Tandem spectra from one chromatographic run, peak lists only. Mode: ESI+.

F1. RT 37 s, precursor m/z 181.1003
peak_mz	relative abundance
164.0738	1000
146.0632	989
145.0792	252
96.9952	165
120.0476	93
163.0898	71
138.0581	65
97.9948	60

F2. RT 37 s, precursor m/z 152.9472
peak_mz	relative abundance
130.0167	1000
102.0219	455
107.0008	234
148.0269	164
120.0324	143
112.0062	83
88.9902	80
84.0114	67
125.0113	49

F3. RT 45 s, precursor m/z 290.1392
peak_mz	relative abundance
290.1417	1000
166.8666	284
243.9145	183
225.9038	66
249.0277	42
158.9962	41
84.9597	34
246.1277	30
256.9405	29
162.9919	27

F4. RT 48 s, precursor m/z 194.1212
peak_mz	relative abundance
194.1207	1000
96.9952	205
170.9733	186
141.9704	120
176.1101	103
142.9783	56
108.9611	48
82.9334	30
156.9577	22
118.9545	22

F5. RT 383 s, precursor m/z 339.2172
peak_mz	relative abundance
339.2167	1000
321.2071	163
321.1689	130
99.0441	119
109.0650	116
107.0856	113
303.1590	111
123.0805	108
81.0701	102
109.1013	99

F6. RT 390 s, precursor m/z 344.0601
peak_mz	relative abundance
344.0600	1000
283.0434	207
123.0241	171
309.1695	151
99.0441	135
291.1591	118
312.2173	115
291.1950	112
109.1013	109
107.0856	107

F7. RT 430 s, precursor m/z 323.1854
peak_mz	relative abundance
323.1831	1000
305.2113	817
305.1744	806
107.0855	606
195.1014	593
99.0441	542
109.1012	533
153.0910	518
287.1641	499
151.0754	484

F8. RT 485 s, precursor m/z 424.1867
peak_mz	relative abundance
424.1863	1000
389.1945	111
301.1169	101
406.1738	74
351.1584	64
371.1846	58
107.0855	57
361.2038	57
407.2120	56
95.0856	56

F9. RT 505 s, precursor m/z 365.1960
peak_mz	relative abundance
107.0855	1000
125.0961	953
127.1229	848
205.1223	843
177.1274	835
347.1849	810
159.1168	766
329.1744	706
365.1931	691
81.0700	659

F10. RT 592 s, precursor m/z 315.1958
peak_mz	relative abundance
297.1801	1000
121.1012	932
233.1537	881
135.0804	765
107.0856	737
95.0855	693
167.1067	679
93.0699	666
279.1744	610
119.0856	607

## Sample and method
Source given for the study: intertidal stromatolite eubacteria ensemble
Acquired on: Q Exactive
Study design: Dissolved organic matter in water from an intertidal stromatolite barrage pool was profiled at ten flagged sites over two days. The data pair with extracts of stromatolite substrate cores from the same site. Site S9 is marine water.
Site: S10
Method: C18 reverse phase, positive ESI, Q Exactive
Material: pool water (dissolved organic matter)
Setting: stromatolite barrage pool
Data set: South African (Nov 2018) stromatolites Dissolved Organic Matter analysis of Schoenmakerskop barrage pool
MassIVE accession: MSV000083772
